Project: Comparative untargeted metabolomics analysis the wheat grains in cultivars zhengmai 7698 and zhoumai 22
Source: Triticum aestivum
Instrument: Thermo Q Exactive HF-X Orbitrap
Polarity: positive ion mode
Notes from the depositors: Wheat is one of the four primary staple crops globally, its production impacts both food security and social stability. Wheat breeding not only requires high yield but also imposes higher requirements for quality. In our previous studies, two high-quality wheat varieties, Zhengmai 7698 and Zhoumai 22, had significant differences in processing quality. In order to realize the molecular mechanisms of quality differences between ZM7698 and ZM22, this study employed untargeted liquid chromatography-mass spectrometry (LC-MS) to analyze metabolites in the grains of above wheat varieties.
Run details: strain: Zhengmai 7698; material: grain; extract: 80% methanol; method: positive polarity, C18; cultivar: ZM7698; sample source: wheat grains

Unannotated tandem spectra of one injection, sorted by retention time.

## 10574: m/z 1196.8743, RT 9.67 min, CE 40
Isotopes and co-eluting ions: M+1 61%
strong (>30%): 300.9753 710.8201 300.9331
medium (5-30%): 617.5201 1106.2693

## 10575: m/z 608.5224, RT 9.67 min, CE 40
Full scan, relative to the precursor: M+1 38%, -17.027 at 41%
strong (>30%): 353.2661
medium (5-30%): 300.9716 278.2448 437.2035
weak (<5%): 354.2657 109.0110

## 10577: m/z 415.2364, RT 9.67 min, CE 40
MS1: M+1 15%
strong (>30%): 313.2044 331.2151
medium (5-30%): 415.2341 295.1942 369.2307 56.9655 314.2079 327.2201
weak (<5%): 131.0016 112.9911 213.9696 287.2367 296.1978

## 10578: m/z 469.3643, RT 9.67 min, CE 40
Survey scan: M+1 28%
strong (>30%): 469.3691
weak (<5%): 300.9719 232.9278 250.9379 329.1709 135.0027 158.9279 437.2152 84.9602 90.9775 204.9340 186.8065 214.9178 266.7630 148.8267 376.9347

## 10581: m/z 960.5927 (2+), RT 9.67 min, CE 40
strong (>30%): 214.0173 319.1932
medium (5-30%): 337.2741 490.2839 337.2048 717.3357 300.9830 213.9921 979.5600 300.9438 601.5037 350.1635 618.5169 490.7859 338.2755 170.9960 980.5615 422.2518 190.9772 203.9122

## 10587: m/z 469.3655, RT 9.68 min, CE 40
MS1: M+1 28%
strong (>30%): 469.3682
weak (<5%): 232.9301 300.9436 158.9288 135.0033 90.9771 300.9851 250.9404 84.9605 329.1749 437.2110 204.9344

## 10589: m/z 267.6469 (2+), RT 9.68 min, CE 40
strong (>30%): 157.5375 267.6471 129.5245 148.5321 184.0734 104.1074 138.5296
medium (5-30%): 112.9912 86.0970 164.5453 276.6519 258.6417 131.0016 57.0706 56.9655 120.5193 313.2051 240.0997 71.0862 169.0458 180.9575 136.5320 210.9680 296.0568 124.9998 166.5433 198.9682 136.9313

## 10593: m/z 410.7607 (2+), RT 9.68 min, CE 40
strong (>30%): 319.1944 337.2049 502.3293 86.0970
medium (5-30%): 267.6474 503.3325 163.0155 320.1981 125.0000 395.2751 184.0738 338.2083 504.3436 157.5376 339.2204 351.2211 81.0704 71.0735 321.2097 129.5244 148.5323 95.0861 317.1787 180.9574 270.6426 67.0548
weak (<5%): 198.9680 276.6520

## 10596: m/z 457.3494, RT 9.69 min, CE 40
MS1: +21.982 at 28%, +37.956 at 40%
strong (>30%): 457.3498
weak (<5%): 300.9625 261.1323

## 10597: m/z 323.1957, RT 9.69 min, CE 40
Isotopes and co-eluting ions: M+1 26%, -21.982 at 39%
strong (>30%): 323.1955
weak (<5%): 300.9733 275.2370

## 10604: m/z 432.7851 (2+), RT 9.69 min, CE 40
strong (>30%): 432.7856 157.5374
medium (5-30%): 129.5245 184.0732 313.2053 148.5321 104.1074 478.3285 267.6472 86.0970 112.9913 138.5293 276.6526 90.9771 331.2159 120.5194 71.0863 214.2599 240.0997 369.2310 214.3013 131.0015 313.2732 210.9684 268.1483 258.6424 479.3327 164.5456

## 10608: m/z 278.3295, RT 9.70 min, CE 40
strong (>30%): 213.7738
medium (5-30%): 263.7301 200.0558 178.1935 146.1741

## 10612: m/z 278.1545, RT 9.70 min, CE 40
strong (>30%): 103.9211 152.1320 69.0193 179.8163

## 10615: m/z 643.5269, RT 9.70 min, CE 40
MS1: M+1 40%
strong (>30%): 643.5268
weak (<5%): 300.9533 286.9894 181.1850 104.1069 327.4051 575.9439 83.0274

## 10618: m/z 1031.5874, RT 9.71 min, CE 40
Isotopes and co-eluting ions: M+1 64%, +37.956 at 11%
strong (>30%): 963.6063 215.9871 215.9603 300.9626
medium (5-30%): 683.3609 647.7286 521.3083 608.4744 501.3492 821.2403 124.1007 647.8475 380.7610 753.1021

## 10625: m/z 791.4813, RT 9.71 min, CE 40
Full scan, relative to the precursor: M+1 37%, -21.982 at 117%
strong (>30%): 198.9743 791.4783 184.0734
medium (5-30%): 86.0970 300.9747 124.9380 176.9924 125.0000 185.0769 216.9846
weak (<5%): 461.1997

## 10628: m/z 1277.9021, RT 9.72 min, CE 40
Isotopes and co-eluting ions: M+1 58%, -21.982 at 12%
strong (>30%): 184.0734
medium (5-30%): 782.5690 124.9999 496.3389 104.1073 1277.9045
weak (<5%): 783.5750 98.9847

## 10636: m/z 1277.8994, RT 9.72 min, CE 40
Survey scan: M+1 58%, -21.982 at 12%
strong (>30%): 184.0734
medium (5-30%): 782.5688 124.9999 496.3395 104.1073 1277.9003
weak (<5%): 98.9845 217.8834

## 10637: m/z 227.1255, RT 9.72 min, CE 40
strong (>30%): 90.9770
medium (5-30%): 158.9641

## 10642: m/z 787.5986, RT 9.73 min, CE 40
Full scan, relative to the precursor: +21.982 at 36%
strong (>30%): 184.0733
medium (5-30%): 86.0969 185.0770 124.9999 186.0778
weak (<5%): 87.1002 60.0815 787.5992

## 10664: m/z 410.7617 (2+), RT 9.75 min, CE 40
strong (>30%): 319.1944 502.3291 337.2050 86.0970
medium (5-30%): 163.0156 503.3318 125.0000 320.1978 504.3442 339.2207 351.2206 338.2071 317.1788 71.0737 321.2101 81.0706 184.0736 67.0550 364.2543 95.0861 180.9575
weak (<5%): 198.9681 214.6635 214.6372 443.2532 83.0862 69.0707 110.9759

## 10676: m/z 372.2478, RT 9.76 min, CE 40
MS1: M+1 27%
strong (>30%): 90.9771 340.2159 312.2209 84.9602 304.2612
medium (5-30%): 358.2265 330.2316 215.8649 73.0475 91.0581 294.2101 341.2193 313.2250 359.0270 310.2054 356.0694 56.9656 305.2643
weak (<5%): 286.0097

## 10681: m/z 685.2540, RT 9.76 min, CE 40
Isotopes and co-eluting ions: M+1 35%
strong (>30%): 437.2039 617.2668 286.9907
medium (5-30%): 124.9373 300.9831 164.9302 618.2670 639.2440 300.9259 308.9728
weak (<5%): 662.9832 279.8908 429.1740 189.1139 97.9350

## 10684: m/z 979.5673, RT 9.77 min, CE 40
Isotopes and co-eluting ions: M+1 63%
strong (>30%): 979.5660 214.9563
medium (5-30%): 319.1928 717.3351
weak (<5%): 300.9541 523.2521 337.2039 158.9954 131.0007 300.9879 488.7191 108.8437 108.0215 181.8032 293.0527 138.9489 98.1252

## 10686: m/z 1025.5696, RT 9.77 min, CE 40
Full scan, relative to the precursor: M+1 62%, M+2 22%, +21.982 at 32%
strong (>30%): 319.1950 717.3405 300.9483 337.2046 979.5620 98.9758 293.0543 300.9891 709.9145 321.0493
medium (5-30%): 523.2579 112.9908 699.3223 541.2652 455.1080 158.9966 353.8877 361.2027 170.9981 116.9398 810.9210 304.7492 161.9592

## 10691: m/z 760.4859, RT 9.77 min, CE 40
strong (>30%): 184.0733
medium (5-30%): 86.0969 125.0000
weak (<5%): 60.0816 124.9377

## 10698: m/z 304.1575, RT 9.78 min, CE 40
strong (>30%): 300.9500
medium (5-30%): 262.1683 264.1310

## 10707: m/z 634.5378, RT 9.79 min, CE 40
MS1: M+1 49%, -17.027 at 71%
strong (>30%): 353.2659 304.2613
medium (5-30%): 300.9609 354.2701
weak (<5%): 560.4964 79.9560 333.0182 561.1792

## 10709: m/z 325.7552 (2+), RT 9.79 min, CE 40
strong (>30%): 325.7551 131.0016 149.0122
medium (5-30%): 338.2364 313.2048 206.6405 62.0608 57.0707 56.9655 71.0862 412.2737 282.2791 95.0860 83.0860 69.0705 320.2260 331.2156 81.0705 112.9914 311.1897 85.1017 295.1950 169.6218 97.1017
weak (<5%): 336.2202 293.1781 55.0549 67.0549

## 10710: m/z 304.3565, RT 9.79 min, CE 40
strong (>30%): 300.9807 300.9429

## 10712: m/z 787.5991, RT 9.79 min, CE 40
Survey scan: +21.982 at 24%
strong (>30%): 184.0734
medium (5-30%): 86.0969 125.0000 185.0770 186.0779
weak (<5%): 787.6028 87.1002 60.0815

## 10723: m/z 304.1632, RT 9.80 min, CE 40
strong (>30%): 300.9628

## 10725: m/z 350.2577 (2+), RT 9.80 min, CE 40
strong (>30%): 350.2571
medium (5-30%): 313.2049 112.0284 131.0016 231.1431 57.0707 149.0122 322.2591 223.0489 295.1946 71.0862 340.2700 368.2650 331.2157 387.2418 56.9655
weak (<5%): 85.1017 95.0860 320.2439 81.0704 314.2076 336.2200 231.6444 319.1940 313.2667 83.0862 103.0233 67.0549

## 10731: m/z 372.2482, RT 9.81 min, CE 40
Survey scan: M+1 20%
strong (>30%): 90.9771 304.2610
medium (5-30%): 214.9508
weak (<5%): 214.9160

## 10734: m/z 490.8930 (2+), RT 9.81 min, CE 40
strong (>30%): 350.2573 350.7592
medium (5-30%): 313.2047 112.0283 131.0016 350.1722 319.1943 231.1429 223.0488 149.0121 295.1945 387.2416 337.2045 71.0862 95.0859
weak (<5%): 331.2151 350.6725 81.0704 85.1017

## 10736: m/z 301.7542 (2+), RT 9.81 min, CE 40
strong (>30%): 169.6219 301.7543 160.6168 178.6273
medium (5-30%): 170.1237 176.6299 161.1183 56.9656 179.1291
weak (<5%): 338.2372 185.6354

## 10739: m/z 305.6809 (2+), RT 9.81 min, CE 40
strong (>30%): 214.0081 300.9579 213.9847
medium (5-30%): 214.0308 214.0405 62.4201 215.9796 215.9303 333.7933 62.4235 214.0746 74.4942 66.8009 215.8890 321.3364 111.9395 71.3101

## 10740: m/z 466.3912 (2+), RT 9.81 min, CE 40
strong (>30%): 325.7548 326.2568
medium (5-30%): 131.0016 338.2365 149.0122 313.2048 466.3918 71.0862 320.2263 206.6406 295.1943
weak (<5%): 169.6219 282.2791 112.9912 95.0860 331.2155 83.0861 85.1016

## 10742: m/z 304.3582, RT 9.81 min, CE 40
strong (>30%): 300.9839 300.9446

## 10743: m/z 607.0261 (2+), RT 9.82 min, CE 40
strong (>30%): 325.7552 326.2569 466.3912 466.8931
medium (5-30%): 131.0017 338.2365 149.0122 313.2051 206.6404 467.3934 326.7581 301.2535 169.6221 295.1948 331.2141 412.2744 104.1072 320.2260
weak (<5%): 282.2794 95.0861 112.9912 339.2414 314.2099 207.1424 85.1015

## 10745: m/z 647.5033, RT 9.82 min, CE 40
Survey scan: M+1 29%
strong (>30%): 366.2315 338.2366
medium (5-30%): 84.9602 320.2261 336.2208 318.2108 367.2353 339.2397
weak (<5%): 300.9557

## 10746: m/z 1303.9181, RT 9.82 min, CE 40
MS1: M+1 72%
strong (>30%): 184.0732
medium (5-30%): 782.5684 124.9999 522.3550 104.1073 1303.9175
weak (<5%): 98.9845 783.5720

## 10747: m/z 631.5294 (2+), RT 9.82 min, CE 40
strong (>30%): 350.2549 322.2588 368.2644 340.2695
medium (5-30%): 490.2869 320.2433 490.7884 350.7587 382.2808 304.2482 313.2055 351.2572 112.0284 319.1935
weak (<5%): 131.0015 231.1427 350.1685 323.2618 354.2871 223.0483 369.2681 386.2764 491.2894 337.2039 149.0120 302.2337

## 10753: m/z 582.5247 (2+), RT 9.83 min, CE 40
strong (>30%): 301.2523 441.8884 169.6219
medium (5-30%): 301.7543 160.6168 442.3900 178.6274
weak (<5%): 170.1237

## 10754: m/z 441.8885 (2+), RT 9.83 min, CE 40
strong (>30%): 301.2519 169.6217 301.7538
medium (5-30%): 160.6165 178.6272 441.8881 170.1235
weak (<5%): 176.6297 161.1183 302.2554

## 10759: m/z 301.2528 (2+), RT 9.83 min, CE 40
strong (>30%): 301.2519 169.6217
medium (5-30%): 160.6166 178.6272 170.1236 176.6298
weak (<5%): 56.9655 161.1184 179.1288 338.2363 213.3874 129.5724 185.6348

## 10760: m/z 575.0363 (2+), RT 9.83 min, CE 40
strong (>30%): 433.8997 434.4011 293.2639 302.2691 293.7651 302.7705
medium (5-30%): 575.0381 434.9009 322.2593 442.9052 81.0705 95.0860 340.2698 303.2699 311.2745 294.2647 443.4064 309.2773 323.2608 170.6386 320.2438 109.1014 304.2490
weak (<5%): 83.0861 309.7784 213.3656 313.7765 121.5840

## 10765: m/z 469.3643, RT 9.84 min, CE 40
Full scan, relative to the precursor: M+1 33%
strong (>30%): 469.3660
weak (<5%): 328.2534 327.7547 437.2188 300.9835 300.9405 134.9940 328.7541 153.0050

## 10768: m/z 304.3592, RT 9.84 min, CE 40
strong (>30%): 300.9528

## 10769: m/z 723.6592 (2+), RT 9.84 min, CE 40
strong (>30%): 301.2525 441.8883 169.6220 301.7541 442.3898
medium (5-30%): 160.6167 178.6272 442.8918 170.1236 599.4999 302.2556 146.9818
weak (<5%): 176.6298 161.1183 300.9659 338.2371

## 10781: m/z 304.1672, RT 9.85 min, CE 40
strong (>30%): 300.9471 300.9890
